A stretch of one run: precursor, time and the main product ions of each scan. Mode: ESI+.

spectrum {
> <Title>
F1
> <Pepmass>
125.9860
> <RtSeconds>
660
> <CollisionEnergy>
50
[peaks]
- 70.0651 [100]
- 70.9605 [41]
- 84.9599 [48]
- 94.0026 [41]
}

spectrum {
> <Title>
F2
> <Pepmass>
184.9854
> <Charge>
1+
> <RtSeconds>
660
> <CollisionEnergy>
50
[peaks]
- 44.8454 [72]
- 53.9907 [77]
- 62.9140 [89]
- 75.5444 [97]
- 78.5478 [76]
- 117.2026 [77]
- 117.7937 [81]
- 121.6451 [82]
- 129.3756 [100]
}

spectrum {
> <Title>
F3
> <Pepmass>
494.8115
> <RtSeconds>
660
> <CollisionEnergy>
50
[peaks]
- 64.4470 [32]
- 78.7372 [32]
- 228.4146 [100]
- 439.4158 [32]
}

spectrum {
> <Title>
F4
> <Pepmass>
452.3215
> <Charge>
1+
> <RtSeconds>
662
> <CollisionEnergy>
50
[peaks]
- 52.0136 [39]
- 72.5322 [31]
- 81.5041 [34]
- 112.3110 [35]
- 126.8238 [35]
- 155.0703 [48]
- 228.4029 [100]
- 228.4328 [75]
- 248.7012 [37]
- 264.5314 [36]
- 273.9586 [35]
}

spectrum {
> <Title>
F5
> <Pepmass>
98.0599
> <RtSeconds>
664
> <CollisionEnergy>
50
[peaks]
- 70.0650 [100]
- 98.0603 [30]
}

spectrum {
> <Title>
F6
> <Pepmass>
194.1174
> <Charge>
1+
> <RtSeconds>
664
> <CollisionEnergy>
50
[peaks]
- 47.6119 [24]
- 56.3726 [23]
- 58.0651 [33]
- 79.2639 [20]
- 92.6433 [23]
- 135.0444 [100]
- 194.1161 [22]
}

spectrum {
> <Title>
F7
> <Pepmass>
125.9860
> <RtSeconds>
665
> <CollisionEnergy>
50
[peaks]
- 56.0291 [59]
- 58.9751 [62]
- 61.0650 [64]
- 70.0650 [86]
- 74.0369 [58]
- 84.9598 [74]
- 109.0745 [100]
}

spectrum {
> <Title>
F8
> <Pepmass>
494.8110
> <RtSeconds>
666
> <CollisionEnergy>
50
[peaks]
- 60.9928 [17]
- 70.5427 [18]
- 228.3967 [29]
- 228.4281 [100]
}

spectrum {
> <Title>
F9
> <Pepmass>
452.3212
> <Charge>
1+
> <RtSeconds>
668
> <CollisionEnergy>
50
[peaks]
- 67.6739 [12]
- 70.7798 [15]
- 74.7648 [15]
- 78.4893 [14]
- 80.1194 [14]
- 89.0591 [23]
- 111.0446 [14]
- 128.6003 [14]
- 228.4180 [100]
}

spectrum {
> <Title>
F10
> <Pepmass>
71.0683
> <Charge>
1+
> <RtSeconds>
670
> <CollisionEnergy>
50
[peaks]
- 62.0561 [7]
- 71.0683 [100]
}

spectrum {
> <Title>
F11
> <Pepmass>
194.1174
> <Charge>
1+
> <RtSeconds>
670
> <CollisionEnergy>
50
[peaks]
- 58.0651 [45]
- 107.0493 [50]
- 135.0444 [100]
- 194.1167 [52]
}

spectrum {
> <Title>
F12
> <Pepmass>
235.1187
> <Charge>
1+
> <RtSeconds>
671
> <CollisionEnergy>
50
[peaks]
- 70.0653 [30]
- 82.0527 [30]
- 110.0711 [100]
- 235.1172 [68]
}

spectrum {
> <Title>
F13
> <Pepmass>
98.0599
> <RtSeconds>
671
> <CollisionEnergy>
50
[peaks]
- 70.0651 [100]
- 98.0603 [36]
}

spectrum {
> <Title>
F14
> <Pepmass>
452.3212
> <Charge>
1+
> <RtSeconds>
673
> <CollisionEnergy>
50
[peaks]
- 51.6213 [24]
- 57.6910 [31]
- 75.8575 [24]
- 85.0913 [26]
- 89.0596 [30]
- 228.4161 [100]
- 305.2928 [25]
}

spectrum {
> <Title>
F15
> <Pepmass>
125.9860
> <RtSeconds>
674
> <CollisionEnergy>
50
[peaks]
- 57.6649 [39]
- 63.5478 [42]
- 70.0651 [100]
- 92.3667 [41]
}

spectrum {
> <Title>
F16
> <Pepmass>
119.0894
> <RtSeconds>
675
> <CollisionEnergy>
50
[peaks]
- 56.0577 [33]
- 59.0689 [28]
- 73.0841 [100]
- 80.8951 [31]
- 119.0894 [37]
}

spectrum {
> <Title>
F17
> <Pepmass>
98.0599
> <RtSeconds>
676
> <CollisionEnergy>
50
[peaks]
- 70.0651 [100]
- 98.0597 [26]
}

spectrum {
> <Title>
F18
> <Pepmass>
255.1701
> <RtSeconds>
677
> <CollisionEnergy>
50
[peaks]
- 70.0648 [27]
- 86.0965 [100]
- 93.0713 [28]
- 126.0739 [33]
- 130.8763 [27]
- 225.1253 [37]
}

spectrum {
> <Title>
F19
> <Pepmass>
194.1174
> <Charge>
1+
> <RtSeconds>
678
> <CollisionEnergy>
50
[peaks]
- 45.0649 [32]
- 58.0651 [43]
- 135.0441 [100]
- 194.1170 [41]
}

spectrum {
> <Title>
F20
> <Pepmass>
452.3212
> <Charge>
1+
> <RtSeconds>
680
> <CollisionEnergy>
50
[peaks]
- 116.0280 [66]
- 137.0671 [58]
- 142.0220 [61]
- 155.0698 [100]
}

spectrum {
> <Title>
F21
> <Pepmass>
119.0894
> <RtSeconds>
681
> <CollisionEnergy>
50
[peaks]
- 51.9263 [28]
- 72.0807 [34]
- 73.0842 [100]
- 77.1121 [27]
}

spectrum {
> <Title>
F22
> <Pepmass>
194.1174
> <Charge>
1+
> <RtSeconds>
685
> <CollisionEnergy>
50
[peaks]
- 58.0651 [34]
- 111.0392 [31]
- 135.0440 [100]
- 141.9019 [31]
- 194.1175 [51]
}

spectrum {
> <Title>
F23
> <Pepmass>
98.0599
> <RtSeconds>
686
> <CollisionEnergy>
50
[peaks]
- 70.0651 [100]
- 98.0603 [33]
}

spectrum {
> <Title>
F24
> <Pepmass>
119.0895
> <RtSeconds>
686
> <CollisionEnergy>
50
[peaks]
- 46.9308 [32]
- 56.0497 [34]
- 73.0841 [100]
- 119.0899 [44]
}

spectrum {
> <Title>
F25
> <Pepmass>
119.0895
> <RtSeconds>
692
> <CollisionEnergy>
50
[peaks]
- 73.0841 [100]
- 91.0547 [43]
- 103.0539 [75]
- 119.0890 [61]
}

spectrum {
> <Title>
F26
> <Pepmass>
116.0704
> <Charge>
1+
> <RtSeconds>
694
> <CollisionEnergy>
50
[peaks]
- 70.0650 [100]
- 116.0705 [22]
}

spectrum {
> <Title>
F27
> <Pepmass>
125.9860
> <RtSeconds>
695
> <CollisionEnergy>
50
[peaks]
- 70.0650 [84]
- 84.9598 [100]
- 98.0600 [53]
}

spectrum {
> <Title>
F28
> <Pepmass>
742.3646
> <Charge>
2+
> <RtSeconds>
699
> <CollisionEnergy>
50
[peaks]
- 154.1735 [21]
- 170.0436 [22]
- 228.3898 [25]
- 228.4135 [100]
- 228.4866 [23]
- 520.0455 [24]
- 581.6441 [24]
}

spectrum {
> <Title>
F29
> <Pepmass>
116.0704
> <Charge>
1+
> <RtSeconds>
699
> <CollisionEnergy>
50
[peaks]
- 70.0650 [100]
- 116.0705 [20]
}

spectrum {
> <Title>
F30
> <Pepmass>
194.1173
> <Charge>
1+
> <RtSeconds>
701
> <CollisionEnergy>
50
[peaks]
- 57.0845 [39]
- 57.9388 [36]
- 87.0405 [38]
- 135.0438 [100]
}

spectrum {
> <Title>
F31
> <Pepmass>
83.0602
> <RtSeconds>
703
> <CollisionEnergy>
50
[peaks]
- 42.0338 [18]
- 83.0603 [100]
}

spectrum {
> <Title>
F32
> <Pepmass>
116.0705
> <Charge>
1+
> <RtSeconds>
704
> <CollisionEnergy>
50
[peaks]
- 70.0650 [100]
- 116.0705 [22]
}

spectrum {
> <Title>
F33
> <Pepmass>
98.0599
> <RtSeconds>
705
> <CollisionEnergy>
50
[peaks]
- 70.0653 [100]
- 98.0600 [28]
}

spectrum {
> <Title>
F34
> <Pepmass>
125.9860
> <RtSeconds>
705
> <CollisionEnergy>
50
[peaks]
- 70.0651 [100]
- 84.9597 [68]
- 121.0804 [42]
}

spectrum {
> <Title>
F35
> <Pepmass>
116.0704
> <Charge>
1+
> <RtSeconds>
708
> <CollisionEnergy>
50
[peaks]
- 70.0650 [100]
- 116.0706 [20]
}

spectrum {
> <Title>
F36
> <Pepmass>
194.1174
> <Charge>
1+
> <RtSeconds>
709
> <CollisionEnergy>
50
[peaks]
- 53.9649 [39]
- 113.1215 [46]
- 135.0447 [100]
- 194.1167 [40]
}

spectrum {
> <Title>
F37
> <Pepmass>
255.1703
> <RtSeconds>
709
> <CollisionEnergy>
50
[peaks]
- 66.8830 [26]
- 70.0653 [47]
- 84.9443 [26]
- 86.0964 [100]
}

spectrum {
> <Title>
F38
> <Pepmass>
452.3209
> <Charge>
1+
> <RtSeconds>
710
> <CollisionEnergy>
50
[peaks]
- 102.0970 [63]
- 130.9451 [100]
- 341.9012 [66]
- 433.4317 [72]
}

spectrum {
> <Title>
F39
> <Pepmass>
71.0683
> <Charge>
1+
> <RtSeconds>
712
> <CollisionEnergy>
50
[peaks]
- 43.8550 [8]
- 44.6277 [7]
- 55.0543 [6]
- 71.0683 [100]
}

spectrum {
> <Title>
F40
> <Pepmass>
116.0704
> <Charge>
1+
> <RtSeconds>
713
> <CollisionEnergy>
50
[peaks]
- 70.0650 [100]
- 116.0705 [22]
}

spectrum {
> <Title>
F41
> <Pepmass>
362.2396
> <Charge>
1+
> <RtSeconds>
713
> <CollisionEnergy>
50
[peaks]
- 84.0808 [92]
- 118.0839 [19]
- 129.1022 [100]
- 294.3692 [19]
}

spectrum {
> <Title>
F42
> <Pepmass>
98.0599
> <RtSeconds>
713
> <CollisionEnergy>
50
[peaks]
- 70.0650 [100]
- 98.0602 [41]
}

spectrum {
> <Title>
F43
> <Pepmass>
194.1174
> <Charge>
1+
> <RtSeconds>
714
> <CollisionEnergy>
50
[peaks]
- 107.0496 [30]
- 135.0442 [100]
- 148.1116 [33]
- 194.1173 [44]
}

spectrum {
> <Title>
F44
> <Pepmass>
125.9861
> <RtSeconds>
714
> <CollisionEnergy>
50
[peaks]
- 67.0660 [48]
- 70.0648 [100]
- 84.9593 [75]
- 98.0602 [84]
}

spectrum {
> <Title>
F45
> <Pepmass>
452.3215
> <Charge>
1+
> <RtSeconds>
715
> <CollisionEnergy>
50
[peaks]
- 114.7928 [30]
- 144.1081 [34]
- 178.8055 [28]
- 228.4285 [100]
- 313.3484 [30]
- 381.5050 [31]
}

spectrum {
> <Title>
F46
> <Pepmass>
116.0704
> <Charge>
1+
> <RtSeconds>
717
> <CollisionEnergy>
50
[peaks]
- 70.0650 [100]
- 116.0705 [22]
}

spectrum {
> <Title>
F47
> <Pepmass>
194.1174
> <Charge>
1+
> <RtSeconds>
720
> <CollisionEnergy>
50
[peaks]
- 59.0621 [26]
- 63.7570 [21]
- 72.7285 [27]
- 73.1726 [23]
- 107.0494 [48]
- 135.0441 [100]
- 158.4192 [24]
}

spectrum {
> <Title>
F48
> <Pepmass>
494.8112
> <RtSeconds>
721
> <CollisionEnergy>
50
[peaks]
- 68.7505 [20]
- 122.1888 [19]
- 131.3179 [21]
- 136.5967 [20]
- 228.4170 [100]
}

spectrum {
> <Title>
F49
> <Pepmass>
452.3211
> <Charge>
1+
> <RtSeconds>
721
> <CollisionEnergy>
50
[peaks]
- 86.3999 [15]
- 89.0597 [25]
- 89.3110 [15]
- 141.4433 [14]
- 204.8843 [16]
- 214.3034 [15]
- 228.4056 [100]
- 228.4357 [39]
- 231.4156 [16]
}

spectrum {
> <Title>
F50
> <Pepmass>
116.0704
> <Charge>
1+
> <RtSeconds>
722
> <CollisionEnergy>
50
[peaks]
- 70.0650 [100]
- 116.0705 [21]
}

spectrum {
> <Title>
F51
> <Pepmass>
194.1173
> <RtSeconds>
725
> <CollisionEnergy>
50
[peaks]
- 58.0652 [37]
- 107.0495 [46]
- 135.0441 [100]
- 148.9457 [27]
}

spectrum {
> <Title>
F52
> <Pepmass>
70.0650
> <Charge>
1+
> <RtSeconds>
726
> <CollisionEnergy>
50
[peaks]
- 43.0541 [1]
- 70.0650 [100]
}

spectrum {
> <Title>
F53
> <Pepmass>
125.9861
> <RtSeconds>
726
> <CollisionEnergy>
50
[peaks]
- 70.0653 [100]
- 84.9595 [51]
- 98.0606 [64]
- 109.0741 [60]
}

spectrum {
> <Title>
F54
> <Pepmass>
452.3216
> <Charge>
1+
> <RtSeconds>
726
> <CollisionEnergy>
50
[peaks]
- 65.8748 [18]
- 89.0594 [18]
- 118.4024 [16]
- 166.7179 [16]
- 213.3769 [19]
- 214.2957 [17]
- 228.4167 [100]
- 318.9955 [24]
}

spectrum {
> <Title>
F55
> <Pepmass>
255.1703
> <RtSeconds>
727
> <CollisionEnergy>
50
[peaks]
- 53.9533 [60]
- 70.0648 [100]
- 86.0965 [89]
}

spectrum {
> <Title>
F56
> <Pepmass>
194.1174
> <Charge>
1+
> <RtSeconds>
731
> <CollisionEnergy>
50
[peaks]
- 56.1279 [25]
- 58.0648 [34]
- 67.1827 [28]
- 75.6579 [28]
- 117.9844 [27]
- 135.0443 [100]
- 143.8066 [25]
}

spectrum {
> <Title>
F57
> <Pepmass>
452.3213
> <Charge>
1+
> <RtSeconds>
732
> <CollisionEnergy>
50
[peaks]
- 50.2209 [39]
- 63.8718 [38]
- 65.9404 [40]
- 72.3280 [36]
- 89.0605 [47]
- 106.2251 [39]
- 147.2538 [37]
- 181.7169 [41]
- 228.4039 [100]
- 228.4322 [76]
}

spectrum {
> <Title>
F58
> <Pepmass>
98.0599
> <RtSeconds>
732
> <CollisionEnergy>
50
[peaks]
- 70.0651 [100]
- 98.0603 [29]
}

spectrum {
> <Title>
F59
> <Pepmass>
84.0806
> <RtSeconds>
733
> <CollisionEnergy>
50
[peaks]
- 56.0494 [19]
- 84.0807 [100]
}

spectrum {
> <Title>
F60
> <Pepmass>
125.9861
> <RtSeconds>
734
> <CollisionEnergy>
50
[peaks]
- 54.9501 [57]
- 70.0651 [89]
- 84.9598 [100]
}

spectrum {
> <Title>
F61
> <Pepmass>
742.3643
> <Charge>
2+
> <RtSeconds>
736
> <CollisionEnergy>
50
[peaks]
- 228.4055 [100]
- 228.4362 [37]
- 1176.6085 [26]
}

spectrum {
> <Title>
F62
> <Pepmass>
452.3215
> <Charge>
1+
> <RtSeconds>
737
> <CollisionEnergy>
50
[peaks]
- 57.0699 [41]
- 64.4357 [37]
- 100.6745 [32]
- 105.1310 [31]
- 228.4101 [100]
- 228.4361 [38]
}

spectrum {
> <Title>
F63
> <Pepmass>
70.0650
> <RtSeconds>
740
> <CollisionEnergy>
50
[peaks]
- 43.0541 [1]
- 70.0650 [100]
}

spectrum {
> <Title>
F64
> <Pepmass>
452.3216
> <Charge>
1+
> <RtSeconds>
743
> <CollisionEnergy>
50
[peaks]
- 54.6311 [43]
- 67.1381 [52]
- 68.4463 [48]
- 69.0876 [41]
- 95.2890 [44]
- 133.4918 [55]
- 176.0611 [50]
- 180.5080 [45]
- 200.4102 [47]
- 228.4089 [100]
}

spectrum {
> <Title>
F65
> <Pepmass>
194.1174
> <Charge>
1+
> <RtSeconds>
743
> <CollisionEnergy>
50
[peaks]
- 55.1004 [31]
- 60.7152 [26]
- 90.4300 [27]
- 135.0441 [100]
}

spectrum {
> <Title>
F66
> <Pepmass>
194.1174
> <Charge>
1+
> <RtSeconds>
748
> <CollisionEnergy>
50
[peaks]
- 46.7161 [44]
- 50.7288 [47]
- 55.4985 [48]
- 60.3761 [50]
- 87.2429 [50]
- 135.0443 [100]
}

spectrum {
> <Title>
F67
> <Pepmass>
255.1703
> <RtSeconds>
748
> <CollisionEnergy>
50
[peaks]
- 69.0701 [62]
- 73.9023 [54]
- 84.0800 [54]
- 86.0965 [100]
- 236.2128 [47]
}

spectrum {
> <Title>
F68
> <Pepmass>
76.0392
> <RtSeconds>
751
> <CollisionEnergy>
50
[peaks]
- 58.0652 [100]
}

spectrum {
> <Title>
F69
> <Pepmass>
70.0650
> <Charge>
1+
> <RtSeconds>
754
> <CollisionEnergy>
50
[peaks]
- 43.0541 [1]
- 70.0651 [100]
}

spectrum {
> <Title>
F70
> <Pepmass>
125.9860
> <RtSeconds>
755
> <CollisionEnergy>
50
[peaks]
- 41.9259 [60]
- 84.9592 [100]
- 98.0601 [98]
}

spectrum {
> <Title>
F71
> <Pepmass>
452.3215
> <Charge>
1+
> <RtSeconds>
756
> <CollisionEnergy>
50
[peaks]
- 50.1906 [42]
- 82.9106 [36]
- 111.8563 [40]
- 166.2794 [38]
- 174.2424 [36]
- 228.4272 [100]
}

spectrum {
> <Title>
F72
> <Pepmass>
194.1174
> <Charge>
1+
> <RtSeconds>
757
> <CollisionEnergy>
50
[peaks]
- 58.0651 [48]
- 91.9281 [35]
- 107.0491 [41]
- 135.0441 [100]
- 146.9463 [36]
- 152.9165 [36]
}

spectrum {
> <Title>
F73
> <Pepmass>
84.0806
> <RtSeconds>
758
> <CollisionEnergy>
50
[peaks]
- 56.0495 [25]
- 84.0807 [100]
}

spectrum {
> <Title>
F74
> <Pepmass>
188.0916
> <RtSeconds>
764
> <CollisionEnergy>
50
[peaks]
- 44.3844 [59]
- 48.7699 [62]
- 61.2704 [60]
- 94.8465 [61]
- 96.0808 [100]
}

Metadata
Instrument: Thermo Orbitrap Exploris 240
Sample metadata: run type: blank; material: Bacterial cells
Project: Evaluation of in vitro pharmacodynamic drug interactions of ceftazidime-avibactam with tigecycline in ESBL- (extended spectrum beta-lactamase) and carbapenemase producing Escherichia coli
